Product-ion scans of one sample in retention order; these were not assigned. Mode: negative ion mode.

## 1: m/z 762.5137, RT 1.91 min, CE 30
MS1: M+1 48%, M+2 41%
[301.2151, 2] [546.5015, 3] [726.5542, 58] [762.5232, 100]

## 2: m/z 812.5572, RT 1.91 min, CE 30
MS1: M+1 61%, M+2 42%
[303.2277, 3] [466.3374, 2] [738.5145, 9] [738.5493, 2] [751.5284, 2]
[752.5550, 40] [753.5195, 1] [764.5708, 3] [785.5430, 8] [812.5499, 100]

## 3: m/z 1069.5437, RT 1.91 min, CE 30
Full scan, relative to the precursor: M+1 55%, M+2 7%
[1069.5597, 100] [1069.7261, 2]

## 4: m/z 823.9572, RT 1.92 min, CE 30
[301.2175, 3] [750.5441, 100]

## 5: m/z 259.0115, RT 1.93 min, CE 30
[61.9887, 100] [78.9181, 30] [94.9820, 41] [96.9580, 67]

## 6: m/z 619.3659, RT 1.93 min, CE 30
[421.2637, 5] [542.3185, 9] [542.3623, 5] [592.3246, 3] [592.3630, 100]
[619.3638, 44]

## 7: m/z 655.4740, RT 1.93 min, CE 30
[59.0140, 2] [161.0450, 19] [235.0854, 23] [275.1969, 100] [377.2395, 18]
[397.1187, 48]

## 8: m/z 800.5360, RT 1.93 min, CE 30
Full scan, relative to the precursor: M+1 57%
[277.2133, 3] [301.2170, 6] [680.4585, 4] [712.5338, 2] [724.2385, 4]
[726.5298, 40] [726.5553, 12] [750.5422, 100] [750.5821, 6] [768.5309, 5]

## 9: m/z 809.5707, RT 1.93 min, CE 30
[724.5331, 36] [724.5463, 22] [727.5549, 66] [750.5391, 22] [752.5506, 100]

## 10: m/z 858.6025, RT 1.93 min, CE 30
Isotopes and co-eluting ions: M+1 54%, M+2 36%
[327.2276, 15] [474.3440, 4] [737.5355, 5] [738.5305, 5] [739.4984, 4]
[750.5378, 16] [781.5944, 6] [784.5671, 100] [796.6144, 6] [858.6017, 28]

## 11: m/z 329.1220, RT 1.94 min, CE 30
[69.0347, 100]

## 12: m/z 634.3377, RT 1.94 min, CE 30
[61.9890, 100]

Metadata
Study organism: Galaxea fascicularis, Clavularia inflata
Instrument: ABI Sciex 6600 TripleTOF
Time: 72 h
Method: HILIC, negative mode
Material: whole coral holobiont
Treatment: heat stress (33 °C)
This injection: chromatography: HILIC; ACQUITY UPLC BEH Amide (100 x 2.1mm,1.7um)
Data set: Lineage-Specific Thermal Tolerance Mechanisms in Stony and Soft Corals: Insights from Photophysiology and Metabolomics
